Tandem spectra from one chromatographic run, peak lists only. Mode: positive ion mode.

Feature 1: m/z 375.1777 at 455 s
95.0856 (11); 109.0648 (11); 133.1012 (14); 147.0805 (12); 159.0811 (12); 171.1166 (10); 183.1173 (11); 255.1384 (10); 269.1530 (13); 311.1639 (11)
315.1574 (15); 329.1739 (17); 357.1688 (21); 375.1784 (100)

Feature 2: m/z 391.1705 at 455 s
93.0699 (4); 109.1012 (4); 119.0857 (4); 149.0234 (100); 150.0268 (7); 167.0337 (9); 261.1091 (12); 262.1121 (3); 329.1745 (4); 345.0631 (11)
357.1704 (4); 373.2007 (4); 375.1795 (6); 391.1718 (26)

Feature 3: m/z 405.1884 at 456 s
95.0492 (12); 107.0854 (17); 121.1013 (12); 133.1011 (15); 145.1012 (12); 159.1168 (12); 163.0756 (12); 327.1586 (13); 341.1747 (13); 359.1857 (12)
371.1865 (15); 387.1792 (14); 389.1951 (16); 405.1908 (100)

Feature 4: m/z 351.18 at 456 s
107.0856 (33); 119.0856 (36); 145.1011 (36); 159.1171 (35); 171.1165 (38); 187.1118 (37); 229.1439 (37); 273.1487 (38); 317.1380 (37); 317.1743 (50)
333.1689 (40); 335.1471 (40); 335.1847 (63); 351.1797 (100)

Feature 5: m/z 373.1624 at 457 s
95.0492 (6); 95.0857 (10); 107.0856 (6); 121.1009 (8); 131.0853 (10); 145.1007 (6); 159.0804 (6); 163.0756 (6); 171.1174 (10); 173.0965 (6)
253.1217 (10); 309.1839 (11); 355.1913 (6); 373.1620 (100)

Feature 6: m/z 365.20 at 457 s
95.0856 (30); 107.0855 (35); 109.1011 (29); 241.1588 (28); 243.1380 (29); 287.1628 (29); 301.1770 (31); 303.1584 (55); 329.1751 (28); 331.1537 (57)
343.1107 (38); 347.1851 (39); 349.1638 (55); 365.1951 (100)

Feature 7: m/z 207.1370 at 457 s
84.9598 (100); 102.9702 (18); 120.9808 (7); 125.9862 (18); 143.9968 (42); 149.0598 (5); 162.0073 (3); 165.1134 (3); 189.0907 (2); 207.1380 (5)

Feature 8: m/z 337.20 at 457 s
95.0491 (41); 107.0855 (46); 119.0856 (43); 145.1012 (41); 175.1116 (42); 217.1224 (47); 235.1332 (52); 245.1538 (46); 291.1576 (43); 303.1583 (55)
315.1171 (43); 319.1531 (43); 321.1693 (60); 337.1996 (100)

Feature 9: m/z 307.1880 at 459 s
101.0598 (10); 107.0854 (8); 119.0857 (9); 159.1167 (8); 187.1118 (10); 247.1329 (10); 261.1482 (8); 271.1694 (8); 275.1619 (9); 276.2322 (8)
289.1428 (9); 289.1787 (10); 291.1578 (9); 307.1876 (100)

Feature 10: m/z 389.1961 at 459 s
95.0488 (12); 95.0853 (9); 105.0697 (16); 107.0855 (15); 109.1012 (14); 123.0801 (8); 145.1012 (19); 153.0913 (8); 287.1375 (9); 311.1619 (14)
343.1909 (9); 345.1697 (8); 371.1844 (15); 389.1949 (100)

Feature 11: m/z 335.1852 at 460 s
95.0857 (27); 107.0853 (25); 119.0855 (20); 121.1012 (18); 133.1010 (19); 145.1011 (25); 157.1014 (18); 215.1060 (19); 273.1478 (21); 301.1430 (20)
317.1371 (20); 317.1743 (39); 319.1530 (27); 335.1833 (100)

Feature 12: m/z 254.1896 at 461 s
81.0699 (1); 95.0491 (1); 95.0855 (1); 109.1014 (1); 121.1010 (1); 127.0754 (1); 163.0761 (1); 181.0858 (1); 198.0804 (1); 214.1201 (17)
225.1517 (1); 237.1483 (1); 239.1659 (1); 254.1901 (100)

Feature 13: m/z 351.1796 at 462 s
95.0854 (30); 109.0647 (26); 121.0646 (29); 121.1011 (28); 157.1015 (33); 159.1165 (26); 187.1116 (27); 271.1691 (26); 289.1785 (29); 317.1744 (35)
333.1693 (38); 335.1483 (27); 335.1854 (32); 351.1783 (100)

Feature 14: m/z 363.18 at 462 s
95.0855 (20); 123.0804 (21); 145.1012 (24); 159.0804 (19); 239.1427 (20); 271.1684 (19); 283.1685 (20); 299.1658 (28); 301.1776 (22); 317.1747 (24)
329.1745 (37); 345.1686 (30); 347.1855 (22); 363.1786 (100)

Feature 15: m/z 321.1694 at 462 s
93.0699 (17); 95.0854 (20); 107.0853 (21); 130.1591 (38); 157.1015 (17); 159.1171 (16); 215.1437 (17); 243.1381 (17); 275.1642 (18); 281.1169 (17)
287.1631 (18); 303.1577 (34); 305.1734 (19); 321.1681 (100)

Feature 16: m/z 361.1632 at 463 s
119.0853 (14); 133.1010 (17); 145.1012 (16); 157.1014 (17); 171.1163 (13); 211.1483 (14); 255.1378 (13); 297.1473 (13); 299.1636 (15); 327.1578 (16)
343.1523 (14); 343.1913 (18); 345.1689 (16); 361.1618 (100)

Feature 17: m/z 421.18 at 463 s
95.0854 (13); 107.0856 (13); 119.0859 (11); 133.1011 (15); 135.0806 (13); 227.1060 (13); 229.1230 (11); 327.1589 (12); 341.1734 (12); 345.1698 (14)
359.1851 (13); 387.1789 (10); 405.1912 (18); 421.1814 (100)

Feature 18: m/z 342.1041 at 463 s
109.1011 (3); 121.1010 (3); 157.1014 (3); 165.0912 (4); 268.9777 (10); 269.9783 (4); 282.0457 (3); 284.0250 (14); 285.0081 (32); 286.0093 (11)
308.0612 (6); 324.0931 (100); 325.0941 (40); 342.1007 (7)

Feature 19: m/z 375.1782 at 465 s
93.0697 (7); 95.0491 (11); 107.0853 (12); 109.0647 (12); 119.0857 (10); 133.1012 (13); 145.1013 (14); 171.1167 (11); 229.1216 (10); 297.1481 (6)
329.1746 (12); 357.1688 (15); 359.1867 (6); 375.1782 (100)

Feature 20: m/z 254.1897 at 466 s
214.1202 (47); 225.1513 (1); 254.1901 (100)

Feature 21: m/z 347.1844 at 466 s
95.0855 (17); 107.0855 (16); 119.0854 (14); 131.0853 (15); 135.0804 (17); 157.1013 (18); 173.0960 (16); 185.1330 (15); 283.1324 (16); 283.1685 (17)
301.1783 (18); 311.1623 (14); 329.1737 (37); 347.1834 (100)

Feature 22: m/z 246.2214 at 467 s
105.0699 (1); 124.0869 (32); 145.1009 (1); 159.1165 (1); 163.0387 (1); 165.1133 (1); 169.0858 (2); 172.9556 (1); 187.1119 (2); 201.1281 (2)
228.2318 (2); 229.0853 (1); 229.1252 (2); 246.2214 (100)

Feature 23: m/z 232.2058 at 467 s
100.0757 (2); 119.0491 (27); 145.1011 (2); 159.1168 (2); 171.1379 (1); 173.0961 (6); 173.1317 (2); 177.0916 (2); 187.1121 (2); 187.1481 (2)
192.1382 (57); 215.1064 (3); 215.1422 (2); 232.2059 (100)

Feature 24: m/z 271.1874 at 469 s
271.1876 (100); 271.2238 (22)

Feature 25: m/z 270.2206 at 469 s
270.2213 (100)

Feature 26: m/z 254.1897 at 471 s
214.1202 (54); 254.1901 (100)

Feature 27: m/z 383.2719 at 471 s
109.0647 (3); 119.0491 (25); 120.0524 (2); 135.0802 (2); 192.1382 (100); 193.1416 (16); 289.1422 (2); 307.1532 (3); 321.1683 (2); 331.1901 (2)
335.1482 (2); 343.1521 (3); 349.1639 (2); 367.1746 (2)

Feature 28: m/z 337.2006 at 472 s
81.0699 (13); 97.0285 (26); 109.0648 (13); 121.1010 (13); 133.1010 (15); 151.0755 (40); 171.1170 (13); 207.1378 (14); 217.1225 (13); 235.1328 (69)
303.1577 (16); 319.1903 (13); 321.1693 (19); 337.1998 (100)

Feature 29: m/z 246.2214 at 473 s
95.0855 (1); 124.0869 (29); 133.1012 (1); 145.1009 (1); 148.0869 (1); 151.1115 (1); 159.1169 (1); 165.1131 (1); 173.1324 (1); 187.1118 (2)
201.1281 (2); 215.1281 (1); 229.1225 (1); 246.2215 (100)

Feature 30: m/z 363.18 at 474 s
147.0804 (23); 149.0233 (21); 197.1323 (22); 283.1693 (23); 285.1475 (25); 299.1636 (29); 301.1427 (26); 317.1741 (23); 319.1534 (22); 329.1749 (32)
345.1700 (35); 346.1700 (21); 347.1846 (34); 363.1781 (100)

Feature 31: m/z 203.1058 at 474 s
77.0058 (4); 83.0858 (4); 91.0211 (3); 97.1014 (4); 119.0853 (3); 139.9821 (6); 143.0856 (6); 157.1011 (4); 159.1169 (4); 161.0961 (17)
161.9871 (9); 185.0960 (44); 186.0992 (8); 203.1063 (100)

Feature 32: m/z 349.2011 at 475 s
95.0855 (23); 111.0441 (24); 123.0805 (24); 133.1012 (29); 145.1015 (29); 157.1009 (23); 159.1169 (25); 257.1534 (25); 285.1839 (26); 287.1634 (30)
331.1535 (29); 331.1873 (32); 333.1705 (37); 349.1999 (100)

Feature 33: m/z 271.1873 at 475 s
271.1876 (100); 271.2225 (7)

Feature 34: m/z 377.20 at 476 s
81.0702 (18); 83.0494 (19); 109.0647 (19); 109.1013 (17); 119.0855 (17); 130.1588 (18); 159.1168 (20); 171.1171 (18); 299.1645 (18); 315.1576 (22)
343.1551 (24); 359.1853 (19); 361.1650 (25); 377.1944 (100)

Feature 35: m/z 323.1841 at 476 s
75.0999 (25); 87.0442 (34); 93.0699 (24); 107.0855 (34); 119.0856 (26); 145.1013 (27); 157.1015 (25); 161.0962 (28); 171.1167 (26); 245.1536 (26)
305.1726 (26); 307.1529 (29); 307.1899 (31); 323.1831 (100)

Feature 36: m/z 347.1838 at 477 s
81.0701 (14); 119.0856 (15); 121.1011 (16); 157.1012 (15); 159.1172 (14); 173.0961 (14); 183.1167 (16); 226.1809 (17); 241.1223 (14); 283.1687 (23)
311.1641 (17); 329.1749 (23); 330.1745 (15); 347.1838 (100)

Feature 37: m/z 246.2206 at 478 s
95.0855 (1); 119.0852 (1); 124.0869 (30); 133.1013 (1); 148.0866 (1); 151.1117 (1); 159.1167 (1); 173.0956 (1); 187.1114 (2); 201.1273 (1)
215.1275 (2); 229.0756 (5); 229.1227 (2); 246.2214 (100)

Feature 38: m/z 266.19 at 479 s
97.1012 (5); 101.0961 (5); 115.1118 (85); 116.1151 (9); 117.0910 (36); 118.0943 (3); 173.1537 (82); 174.1571 (12); 249.2059 (42); 250.2092 (8)
266.1901 (100)

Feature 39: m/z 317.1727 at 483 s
91.0542 (15); 93.0697 (15); 95.0852 (16); 105.0697 (16); 107.0851 (19); 119.0853 (20); 157.1012 (15); 159.1164 (14); 211.1471 (16); 257.1535 (17)
271.1684 (14); 299.1621 (27); 299.1983 (17); 317.1725 (100)

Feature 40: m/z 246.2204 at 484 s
81.0700 (1); 95.0855 (1); 115.0753 (1); 124.0869 (26); 145.1012 (1); 159.1169 (1); 161.1326 (1); 172.9557 (3); 179.1431 (1); 187.1126 (1)
201.1278 (1); 206.1903 (5); 229.1227 (1); 246.2215 (100)

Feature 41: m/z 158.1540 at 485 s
102.0913 (40); 103.0945 (3); 116.1069 (1); 125.0025 (1); 158.1539 (100)

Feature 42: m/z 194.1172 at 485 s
93.0700 (3); 95.0859 (2); 107.0491 (5); 107.0856 (4); 121.1014 (4); 135.0440 (56); 135.0800 (3); 135.1169 (5); 136.0475 (6); 137.0961 (3)
149.0960 (2); 163.0389 (2); 177.1278 (2); 194.1175 (100)

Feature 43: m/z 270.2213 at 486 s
270.2213 (100)

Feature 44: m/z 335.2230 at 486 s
81.0701 (49); 95.0857 (65); 111.1166 (65); 119.0855 (61); 147.0803 (51); 157.1015 (51); 171.1168 (69); 173.1326 (63); 243.1377 (63); 295.1316 (48)
317.1748 (49); 317.2103 (100); 319.1533 (54); 335.2196 (85)

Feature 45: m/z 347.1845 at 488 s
95.0856 (8); 107.0856 (9); 119.0857 (8); 121.1010 (8); 157.1013 (9); 217.1226 (7); 243.1378 (8); 269.1536 (10); 283.1683 (8); 285.1484 (7)
301.1793 (8); 329.1742 (11); 331.1526 (8); 347.1837 (100)

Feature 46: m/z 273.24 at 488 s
81.0700 (1); 95.0855 (1); 107.0856 (1); 109.1011 (1); 133.1013 (1); 145.1012 (1); 163.1111 (1); 191.1068 (2); 213.1275 (1); 229.0682 (2)
233.1137 (2); 255.1382 (2); 256.2061 (1); 273.2404 (100)

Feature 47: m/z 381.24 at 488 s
81.0701 (90); 93.0700 (97); 95.0857 (78); 105.0700 (77); 107.0856 (97); 109.1013 (55); 119.0857 (58); 121.0649 (59); 121.1012 (61); 133.1009 (53)
177.1276 (92); 205.1594 (53); 347.1853 (100); 365.1969 (57)

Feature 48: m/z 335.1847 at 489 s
111.0440 (21); 111.1168 (54); 119.0855 (21); 121.1012 (23); 129.1273 (56); 133.1012 (20); 145.1011 (25); 159.1169 (21); 173.0963 (23); 271.1690 (23)
289.1788 (22); 295.1320 (22); 317.1749 (25); 335.1833 (100)

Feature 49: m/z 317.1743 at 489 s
95.0853 (22); 107.0854 (17); 119.0854 (18); 157.1012 (20); 161.0957 (24); 171.1162 (19); 183.1169 (15); 239.1071 (15); 257.1533 (19); 271.1680 (20)
277.1404 (20); 299.1630 (24); 299.2009 (16); 317.1721 (100)

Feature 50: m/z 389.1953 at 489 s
81.0699 (15); 93.0700 (12); 95.0492 (7); 95.0854 (7); 109.0647 (7); 109.1009 (7); 119.0855 (12); 123.0801 (7); 133.1016 (7); 135.0804 (7)
327.1943 (12); 371.1853 (18); 373.2018 (7); 389.1940 (100)

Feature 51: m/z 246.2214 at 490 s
124.0869 (25); 145.1009 (1); 148.0864 (1); 159.1167 (1); 172.9556 (15); 173.0962 (1); 186.1277 (2); 187.1124 (1); 201.1272 (1); 203.0027 (1)
206.1904 (10); 228.2323 (1); 229.1227 (1); 246.2215 (100)

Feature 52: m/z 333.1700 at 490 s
83.0493 (14); 95.0856 (15); 107.0857 (17); 119.0855 (17); 145.1012 (12); 157.1013 (14); 159.1167 (14); 171.1174 (12); 173.1322 (12); 255.1381 (13)
287.1634 (16); 315.1578 (21); 315.1951 (19); 333.1680 (100)

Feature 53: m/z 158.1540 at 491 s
90.9477 (2); 90.9768 (3); 97.0077 (7); 102.0913 (38); 103.0945 (3); 106.9919 (8); 125.0025 (19); 125.9609 (2); 128.9507 (9); 131.0857 (2)
135.9453 (5); 146.9613 (6); 153.9558 (3); 158.1541 (100)

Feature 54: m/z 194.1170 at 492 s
93.0701 (2); 95.0856 (2); 107.0493 (4); 107.0855 (4); 121.1012 (4); 135.0441 (59); 135.0803 (4); 135.1168 (4); 136.0476 (6); 149.1328 (2)
163.0391 (2); 177.1276 (2); 177.1633 (2); 194.1176 (100)

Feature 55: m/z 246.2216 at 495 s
124.0870 (25); 135.1046 (1); 187.1117 (1); 206.1905 (59); 229.1228 (1); 246.2216 (100)

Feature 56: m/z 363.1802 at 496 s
90.9767 (22); 95.0856 (24); 107.0857 (22); 119.0858 (27); 145.1012 (23); 211.1117 (23); 299.1642 (42); 301.1796 (33); 317.1738 (38); 319.1897 (29)
329.1750 (25); 345.1704 (33); 347.1866 (41); 363.1780 (100)

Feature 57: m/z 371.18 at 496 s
81.0702 (74); 95.0854 (81); 105.0698 (41); 107.0856 (39); 119.0854 (86); 124.0872 (41); 145.1014 (83); 159.1166 (44); 162.0764 (39); 323.1495 (78)
329.1917 (100); 331.1513 (67); 353.1357 (39); 353.1758 (44)

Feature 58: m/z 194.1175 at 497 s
93.0702 (2); 107.0493 (5); 107.0856 (4); 121.1012 (4); 135.0441 (58); 135.0802 (4); 135.1167 (6); 136.0474 (6); 149.0960 (3); 149.1331 (3)
163.0757 (3); 177.0911 (2); 177.1277 (2); 194.1176 (100)

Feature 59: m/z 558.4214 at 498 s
89.0598 (4); 115.0754 (10); 117.0911 (100); 118.0942 (6); 175.1330 (38); 176.1360 (4); 185.0929 (5); 233.1742 (10); 447.3451 (8); 448.3510 (2)
541.3912 (3)

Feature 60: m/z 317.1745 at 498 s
81.0698 (22); 93.0697 (23); 95.0853 (21); 157.1007 (19); 161.0959 (22); 173.0954 (19); 197.0946 (19); 257.1523 (22); 271.1678 (25); 277.1390 (24)
299.1622 (26); 299.1994 (19); 300.2674 (22); 317.1719 (100)

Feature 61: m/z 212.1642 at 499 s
81.0701 (26); 83.0857 (30); 93.0700 (35); 94.0653 (100); 95.0856 (18); 97.0649 (15); 107.0856 (26); 121.1012 (24); 135.1167 (17); 149.1326 (47)
166.1593 (65); 167.1434 (22); 172.1699 (16); 212.1643 (81)

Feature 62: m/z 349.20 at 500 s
81.0701 (20); 95.0855 (18); 107.0857 (22); 119.0853 (19); 133.1013 (20); 145.1014 (20); 159.1168 (18); 161.0964 (21); 173.0966 (19); 197.1323 (18)
285.1852 (19); 331.1901 (30); 333.1702 (21); 349.1994 (100)

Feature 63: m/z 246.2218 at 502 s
95.0856 (1); 115.0754 (1); 124.0870 (23); 131.0855 (1); 145.1014 (1); 148.0868 (1); 159.1172 (1); 160.1122 (1); 173.0963 (1); 187.0754 (1)
187.1119 (2); 206.1904 (1); 229.1225 (2); 246.2217 (100)

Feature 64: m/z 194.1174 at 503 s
81.0702 (2); 93.0701 (3); 95.0855 (2); 107.0491 (5); 107.0857 (4); 121.1010 (3); 135.0441 (59); 135.0804 (6); 135.1167 (4); 136.0475 (6)
139.0391 (3); 149.1325 (3); 163.0755 (4); 194.1176 (100)

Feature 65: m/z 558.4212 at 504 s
81.0701 (2); 89.0598 (10); 97.1012 (5); 99.0806 (2); 101.0962 (2); 115.0755 (12); 117.0911 (100); 118.0944 (6); 133.0858 (6); 175.1329 (42)
176.1361 (5); 233.1747 (17); 291.2157 (4); 447.3463 (9)

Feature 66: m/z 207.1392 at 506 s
84.9599 (100); 102.9703 (19); 120.9809 (7); 121.0649 (5); 125.9863 (18); 143.9969 (38); 147.0804 (3); 149.0600 (5); 149.0961 (3); 152.0167 (4)
162.0076 (5); 165.0459 (2); 165.1138 (2); 207.1385 (10)

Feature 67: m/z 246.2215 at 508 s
81.0700 (1); 115.0753 (1); 119.0856 (1); 124.0870 (22); 145.1012 (1); 159.1171 (1); 173.0965 (1); 187.1124 (1); 189.0911 (1); 201.1274 (1)
215.1071 (1); 228.2326 (1); 229.1226 (2); 246.2217 (100)

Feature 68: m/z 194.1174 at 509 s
93.0700 (3); 95.0856 (3); 107.0492 (4); 107.0856 (5); 109.1014 (3); 111.0805 (2); 121.1013 (4); 135.0441 (54); 135.0804 (3); 135.1169 (5)
136.0476 (6); 149.1330 (3); 153.0911 (2); 194.1176 (100)

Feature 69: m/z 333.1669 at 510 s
91.0544 (9); 95.0855 (7); 107.0857 (7); 119.0857 (8); 133.1011 (6); 145.1014 (7); 159.1173 (6); 185.1328 (6); 271.1689 (6); 299.1640 (7)
315.1581 (10); 315.1956 (8); 316.2027 (7); 333.1675 (100)

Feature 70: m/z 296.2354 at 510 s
195.1383 (1); 232.9283 (1); 250.9393 (1); 255.1568 (18); 256.1602 (4); 296.2366 (100)

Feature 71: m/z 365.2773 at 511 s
95.0856 (1); 101.0599 (1); 126.0526 (51); 127.0567 (2); 183.1745 (1); 240.2323 (32); 241.2356 (7); 262.2140 (42); 263.2175 (9); 307.2716 (54)
308.2749 (14); 331.1897 (2); 343.1122 (1); 365.2779 (100)

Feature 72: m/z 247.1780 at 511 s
95.0858 (2); 105.0700 (2); 115.0756 (2); 124.0871 (68); 125.0904 (5); 131.0857 (2); 159.0809 (2); 159.1175 (2); 163.1115 (3); 177.1280 (2)
187.1117 (4); 211.1116 (2); 229.1230 (4); 247.1785 (100)

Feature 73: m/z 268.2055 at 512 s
81.0701 (1); 95.0856 (1); 109.1013 (1); 111.0442 (2); 119.0857 (1); 121.1014 (1); 159.1170 (1); 186.9757 (1); 210.1268 (1); 211.1344 (1)
224.1429 (1); 225.1501 (1); 268.2058 (100)

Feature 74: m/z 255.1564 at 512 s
255.1568 (100)

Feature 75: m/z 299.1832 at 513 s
95.0856 (1); 240.2319 (1); 282.2216 (1); 299.1826 (100)

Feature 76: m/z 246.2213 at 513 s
107.0855 (1); 124.0870 (21); 148.0868 (1); 149.0963 (1); 159.1173 (1); 163.1114 (1); 165.1134 (1); 169.1012 (1); 177.1276 (1); 187.1118 (1)
211.1119 (1); 215.1074 (1); 229.1226 (2); 246.2216 (100)

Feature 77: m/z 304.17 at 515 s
113.0598 (100); 114.0631 (8); 129.0183 (46); 139.0027 (3); 157.0134 (5); 185.0810 (17); 228.1960 (14)

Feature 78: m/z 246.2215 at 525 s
81.0701 (1); 124.0870 (23); 145.1011 (1); 148.0869 (1); 159.1171 (2); 169.1018 (1); 173.0962 (1); 185.1324 (2); 187.1118 (2); 203.1433 (3)
215.1069 (2); 229.1228 (2); 229.1596 (1); 246.2216 (100)

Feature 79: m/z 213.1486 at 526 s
81.0703 (13); 83.0858 (13); 88.0759 (13); 93.0700 (12); 95.0856 (16); 97.0650 (11); 121.1011 (12); 127.0754 (100); 130.0099 (11); 135.1169 (14)
139.0754 (18); 169.1013 (17); 172.1695 (11); 195.1384 (58)

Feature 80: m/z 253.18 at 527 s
95.0492 (90); 95.0856 (29); 107.0856 (12); 119.0857 (17); 121.1011 (26); 127.0754 (100); 145.1013 (14); 161.1327 (13); 163.1117 (15); 177.1274 (11)
179.1433 (23); 189.1638 (12); 203.1432 (13); 221.1537 (21)

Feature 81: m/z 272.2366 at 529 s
86.0602 (2); 100.0757 (5); 118.0862 (1); 254.2118 (1); 254.2477 (32); 255.2510 (8); 272.2364 (100)

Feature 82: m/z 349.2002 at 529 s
105.0700 (25); 107.0857 (26); 109.0650 (30); 109.1014 (29); 119.0855 (29); 121.1011 (27); 123.0805 (34); 145.1014 (25); 159.1169 (25); 179.0703 (28)
285.1840 (26); 308.0507 (37); 331.1875 (37); 349.2003 (100)

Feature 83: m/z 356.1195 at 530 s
90.9768 (6); 220.9353 (5); 240.2322 (6); 266.0151 (3); 282.0468 (5); 283.0314 (3); 284.0254 (16); 285.0264 (3); 288.9230 (3); 292.0306 (3)
297.0443 (3); 308.0618 (9); 324.0932 (100); 325.0939 (38)

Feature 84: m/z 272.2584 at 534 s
86.0602 (8); 100.0757 (18); 118.0863 (2); 254.2478 (100); 255.2510 (26); 272.2592 (27)

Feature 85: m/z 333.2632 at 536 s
81.0701 (83); 85.0651 (28); 85.1013 (34); 93.0698 (34); 95.0856 (74); 107.0855 (34); 109.1013 (64); 113.0962 (35); 121.1015 (29); 133.1013 (39)
135.1170 (39); 217.1229 (45); 279.2319 (100); 280.2345 (30)

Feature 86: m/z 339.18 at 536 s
84.0810 (14); 95.0857 (2); 105.0335 (3); 119.0858 (1); 130.0863 (47); 149.0235 (31); 177.0548 (9); 257.0604 (1); 309.1278 (2); 322.2530 (11)
323.1439 (2); 324.1504 (7); 325.1540 (2); 339.1751 (100)

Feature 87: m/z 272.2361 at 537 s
81.0716 (1); 86.0617 (2); 89.0614 (1); 95.0872 (2); 100.0773 (4); 139.0754 (1); 161.1326 (1); 179.1431 (1); 180.1105 (1); 195.1379 (1)
214.1803 (1); 254.2478 (24); 255.2511 (6); 272.2365 (100)

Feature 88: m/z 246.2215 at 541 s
119.0854 (1); 124.0870 (31); 145.1016 (1); 148.0869 (1); 159.1169 (1); 163.1117 (1); 172.9557 (3); 173.0957 (1); 173.1328 (1); 187.1118 (2)
187.1481 (1); 229.1224 (2); 229.1591 (1); 246.2215 (100)

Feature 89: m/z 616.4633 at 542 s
99.0804 (7); 101.0958 (5); 115.0757 (14); 117.0910 (100); 118.0943 (6); 140.0680 (2); 175.1329 (42); 176.1363 (2); 233.1752 (14); 447.3492 (10)
448.3512 (5)

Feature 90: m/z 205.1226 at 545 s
81.0701 (7); 89.0598 (10); 91.0544 (6); 95.0491 (7); 105.0336 (100); 106.0370 (12); 119.0854 (8); 145.1009 (12); 147.0808 (11); 152.0588 (10)
159.1167 (15); 161.0640 (14); 187.1121 (21); 205.1229 (26)

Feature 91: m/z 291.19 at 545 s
109.1010 (3); 121.0645 (3); 133.1012 (3); 135.0805 (5); 149.0961 (8); 163.1118 (30); 177.1274 (32); 191.1431 (11); 247.2056 (100); 251.1443 (5)
273.1846 (6); 273.2412 (3); 274.2530 (8); 291.1936 (28)

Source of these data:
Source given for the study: environmental samples
MS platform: Q Exactive
Study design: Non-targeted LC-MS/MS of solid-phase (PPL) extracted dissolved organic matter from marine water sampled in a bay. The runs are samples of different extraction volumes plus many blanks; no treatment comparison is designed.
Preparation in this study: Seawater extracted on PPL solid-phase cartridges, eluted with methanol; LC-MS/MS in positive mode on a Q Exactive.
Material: seawater dissolved organic matter
Method: positive mode
Extract: PPL solid-phase extraction
Dataset: Marine DOM Hawaii K-Bay Survey
Keywords: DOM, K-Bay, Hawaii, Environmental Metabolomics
